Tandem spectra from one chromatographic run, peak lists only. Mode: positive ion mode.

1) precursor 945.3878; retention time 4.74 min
strong (>30%): 166.0865 195.1171 213.1275 341.1134 559.2448 585.2599 603.2703
medium (5-30%): 414.1703 535.2236 567.2485

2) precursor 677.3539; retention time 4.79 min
strong (>30%): 239.1429 399.2318 417.2427 425.2477 435.2537 443.2581 453.2641
medium (5-30%): 461.2680 479.2804 497.2903

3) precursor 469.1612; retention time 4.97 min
strong (>30%): 469.1601
medium (5-30%): 389.1575 395.1527
weak (<5%): 185.0420 203.0530 227.1044 289.0961 307.1084 394.1523 425.1319

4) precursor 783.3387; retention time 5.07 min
strong (>30%): 166.0865 195.1170 213.1276 341.1134 585.2597
medium (5-30%): 138.0915 400.1542 414.1706 559.2444 603.2701

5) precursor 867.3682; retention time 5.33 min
strong (>30%): 283.1080 301.1186 613.2303 631.2417
medium (5-30%): 271.1073 301.1530 319.1285 436.1855 478.1650 595.2200

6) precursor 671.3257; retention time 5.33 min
strong (>30%): 509.2731 671.3193
medium (5-30%): 203.0526 254.2523 329.2092 334.7628 348.7760 385.1236 391.2097 557.1365

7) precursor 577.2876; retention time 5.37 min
strong (>30%): 221.1900 239.2007
medium (5-30%): 69.0708 111.1174 203.1798 239.1761 541.2971
weak (<5%): 85.0293 127.0389 163.1488

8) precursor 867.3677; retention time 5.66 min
strong (>30%): 283.1075 301.1185 613.2321 631.2404
medium (5-30%): 178.0497 271.1077 301.0856 319.1280 478.1638 595.2186

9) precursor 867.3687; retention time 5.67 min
strong (>30%): 283.1074 301.1183 613.2285 631.2400
medium (5-30%): 271.1077 319.1286 334.7323 334.7678 334.8037 595.2219

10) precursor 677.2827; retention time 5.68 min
strong (>30%): 301.1184 319.1291
medium (5-30%): 204.0656 259.1081 337.1399 515.2257 677.2760
weak (<5%): 309.1248 334.7748

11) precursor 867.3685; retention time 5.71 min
strong (>30%): 283.1076 301.1184 613.2289 631.2405
medium (5-30%): 178.0506 271.1075 313.1187 319.1286 478.1619 595.2202

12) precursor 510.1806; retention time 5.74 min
strong (>30%): 436.1059 510.1788
medium (5-30%): 152.0566 165.0547 180.0478 193.0498 226.0529 244.0632 418.0966 492.2270

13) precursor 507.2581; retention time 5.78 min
strong (>30%): 463.2303 507.2568
medium (5-30%): 137.0599 151.0390 327.1928
weak (<5%): 203.0526 205.0858 283.1676 327.1231 329.1388

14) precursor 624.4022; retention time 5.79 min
strong (>30%): 84.0814 140.0683 450.2379
medium (5-30%): 65.0869 129.8954 233.7770 302.8969 419.1953 476.2527
weak (<5%): 74.9076

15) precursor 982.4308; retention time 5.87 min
strong (>30%): 167.0706 339.1231 351.1226 393.1702 425.1961
medium (5-30%): 175.0759 191.0705 319.0969 353.1388 413.1945

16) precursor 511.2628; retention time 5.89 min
strong (>30%): 257.1284 275.1390
medium (5-30%): 150.0552 152.0709
weak (<5%): 122.0607 126.0913 138.0550 227.1188 245.1287

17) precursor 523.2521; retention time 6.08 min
strong (>30%): 131.0493 523.2487
medium (5-30%): 132.0528 163.0757 164.0786 313.1623 395.1317
weak (<5%): 133.0544 161.0595 165.0806

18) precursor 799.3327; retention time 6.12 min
strong (>30%): 83.0498 227.1045
medium (5-30%): 145.0614 189.0325 199.1124 209.0956 245.1175 259.0791 387.1382 747.7155

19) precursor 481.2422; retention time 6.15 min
strong (>30%): 245.1149 319.1881 481.2390
medium (5-30%): 227.1030 257.1873 301.1772
weak (<5%): 185.0422

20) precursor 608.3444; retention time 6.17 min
strong (>30%): 310.1799 328.1907
medium (5-30%): 265.1588 268.1694 282.1845 334.7453 334.7858 334.8221 336.1955 354.2077

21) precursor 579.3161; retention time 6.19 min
strong (>30%): 535.2880 579.3137
medium (5-30%): 331.1728
weak (<5%): 203.0537 271.1295 287.0549 321.2521 395.9086 407.1660 451.1945

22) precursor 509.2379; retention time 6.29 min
strong (>30%): 465.2462
medium (5-30%): 261.1824 334.8111 334.8542 337.2731 423.2357
weak (<5%): 81.0705

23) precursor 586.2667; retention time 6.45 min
strong (>30%): 213.1276 342.1852 344.1636 362.1745 370.1802 388.1905
medium (5-30%): 188.0707 215.1433 352.1703 406.2018

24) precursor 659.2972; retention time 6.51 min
strong (>30%): 393.1581 411.1700 467.2323 613.2876
medium (5-30%): 158.9966 177.0069 219.0177 305.0547 323.1889 539.2173

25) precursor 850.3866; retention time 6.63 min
strong (>30%): 153.0546 209.0809 307.0962 339.1228 413.1964
medium (5-30%): 167.0703 216.0780 341.1383 369.1338 381.1693

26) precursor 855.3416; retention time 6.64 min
strong (>30%): 693.2891 855.3396
medium (5-30%): 205.0476 381.1134 395.1321 466.1956 479.2035 748.0078
weak (<5%): 81.9429 472.2915

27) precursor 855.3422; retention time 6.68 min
strong (>30%): 693.2892 855.3389
medium (5-30%): 205.0476 334.8257 334.8587 381.1158 395.1294 466.1952 543.3259 670.4401

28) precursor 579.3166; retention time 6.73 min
strong (>30%): 535.2890 579.3123
medium (5-30%): 167.0704 271.1303 331.1730 334.8067 334.8522
weak (<5%): 83.0497 287.0558 436.9723

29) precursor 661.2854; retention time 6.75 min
strong (>30%): 661.2830
medium (5-30%): 189.0531 288.1332 334.8242 334.8654 365.1205 379.1367 395.1317 399.3467 499.2301

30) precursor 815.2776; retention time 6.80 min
strong (>30%): 153.0550 307.0972 339.1228 351.1222
medium (5-30%): 167.0703 216.0785 229.0861 319.0978 334.8784 341.1364

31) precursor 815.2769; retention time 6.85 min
strong (>30%): 153.0547 307.0966 339.1231
medium (5-30%): 167.0704 319.0975 323.1264 334.8544 334.8943 351.1235 533.3008

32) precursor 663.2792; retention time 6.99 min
strong (>30%): 355.1152
medium (5-30%): 324.0968 331.1518 663.2778

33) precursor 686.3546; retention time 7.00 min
strong (>30%): 137.0599 167.0705
medium (5-30%): 303.1233 315.1228 334.9148 334.9539
weak (<5%): 562.3239

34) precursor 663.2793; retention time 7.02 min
strong (>30%): 355.1151
medium (5-30%): 324.0974 331.1515 334.9220 663.2755
weak (<5%): 271.7072 334.8856 423.0086 423.0605

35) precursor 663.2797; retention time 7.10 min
strong (>30%): 355.1153
medium (5-30%): 324.0974 331.1516 334.8464 663.2739
weak (<5%): 176.0446

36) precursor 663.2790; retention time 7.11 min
strong (>30%): 355.1154
medium (5-30%): 176.0444 324.0969 331.1529 334.9059 663.2755

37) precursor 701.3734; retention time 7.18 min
strong (>30%): 701.3693
medium (5-30%): 224.7820 233.2418 285.9307 334.8761 334.9178 401.8072 472.0434

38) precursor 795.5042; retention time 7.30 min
strong (>30%): 517.2755 795.5028
medium (5-30%): 82.9389 87.1064 331.1475 334.8325 334.8674 519.2921 628.1223 746.3942

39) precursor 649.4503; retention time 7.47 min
strong (>30%): 177.0884 193.1197 207.0991 223.1304 253.1409
medium (5-30%): 131.1068 269.1717 299.1818 369.2243
weak (<5%): 253.1672

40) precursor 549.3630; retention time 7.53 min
strong (>30%): 163.0729 177.0885 207.0990 223.1306 253.1409
medium (5-30%): 193.1204 209.1148 239.1247 269.1355 283.1513

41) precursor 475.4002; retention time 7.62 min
strong (>30%): 171.0141 239.1133 475.4008
medium (5-30%): 89.0602 153.0036 155.0196 175.0062 223.1178 391.3059 434.3011

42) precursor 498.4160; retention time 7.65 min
strong (>30%): 171.0141 239.1130 475.4002
medium (5-30%): 153.0035 155.0191 221.1024 223.1181 391.3060
weak (<5%): 194.0298

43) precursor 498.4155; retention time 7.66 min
strong (>30%): 171.0141 239.1130 475.4001
medium (5-30%): 153.0035 155.0192 221.1026 223.1182 391.3060
weak (<5%): 194.0303

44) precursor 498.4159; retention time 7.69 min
strong (>30%): 171.0141 239.1130 475.4001
medium (5-30%): 153.0035 155.0191 221.1024 223.1181 391.3059
weak (<5%): 194.0301

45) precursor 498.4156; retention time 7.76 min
strong (>30%): 171.0140 239.1129 475.4001
medium (5-30%): 153.0035 155.0191 221.1022 223.1181 391.3060
weak (<5%): 194.0301

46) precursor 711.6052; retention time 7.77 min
strong (>30%): 69.0455 459.3236 711.6055
medium (5-30%): 173.0099

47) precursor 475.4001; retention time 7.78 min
strong (>30%): 171.0141 239.1130 475.4034
medium (5-30%): 89.0606 153.0037 155.0196 173.0100 223.1183 391.3065 434.3003

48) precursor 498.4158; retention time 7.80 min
strong (>30%): 171.0140 239.1130
medium (5-30%): 153.0035 155.0191 221.1024 223.1181 391.3058 475.4000
weak (<5%): 194.0301

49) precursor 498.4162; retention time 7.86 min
strong (>30%): 171.0141 239.1130 475.4000
medium (5-30%): 153.0035 155.0191 221.1025 223.1181 391.3060
weak (<5%): 194.0302

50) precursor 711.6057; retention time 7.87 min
strong (>30%): 69.0455 459.3236 711.6064
medium (5-30%): 173.0098
weak (<5%): 157.0147

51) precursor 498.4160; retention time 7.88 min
strong (>30%): 171.0141 239.1130 475.3999
medium (5-30%): 153.0034 155.0191 194.0302 221.1023 223.1181 391.3059

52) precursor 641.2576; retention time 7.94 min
strong (>30%): 479.1645 481.1838 581.2341 641.2507
medium (5-30%): 83.0495 363.1180 365.1367 379.1165 479.2378 581.3094

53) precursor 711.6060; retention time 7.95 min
strong (>30%): 69.0455 459.3238 711.6063
medium (5-30%): 157.0151 173.0098

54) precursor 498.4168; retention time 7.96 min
strong (>30%): 171.0141 239.1131 475.4002
medium (5-30%): 153.0035 155.0192 221.1025 223.1182 229.0804 230.0837 391.3060

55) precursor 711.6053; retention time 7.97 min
strong (>30%): 69.0455 459.3237 711.6063
medium (5-30%): 173.0099
weak (<5%): 157.0149

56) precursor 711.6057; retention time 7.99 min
strong (>30%): 69.0455 459.3237 711.6067
medium (5-30%): 173.0098
weak (<5%): 157.0148

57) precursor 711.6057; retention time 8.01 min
strong (>30%): 69.0455 459.3237 711.6063
medium (5-30%): 173.0097
weak (<5%): 157.0146

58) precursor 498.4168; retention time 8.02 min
strong (>30%): 171.0141 239.1130 475.4001
medium (5-30%): 153.0035 155.0191 194.0303 221.1026 223.1182 391.3060

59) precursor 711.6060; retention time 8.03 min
strong (>30%): 69.0455 459.3235 711.6067
medium (5-30%): 173.0098
weak (<5%): 157.0149

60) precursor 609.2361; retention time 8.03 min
strong (>30%): 81.0705 573.2577 609.2377
medium (5-30%): 93.0705 95.0857 119.0864 147.1176 159.1163 275.2018 315.2529

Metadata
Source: Arnoglossum plantagineum
MS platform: Orbitrap Fusion
Setting: botanical garden, adult live plants
Material: leaf
Project: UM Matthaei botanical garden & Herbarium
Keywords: Plant peptides
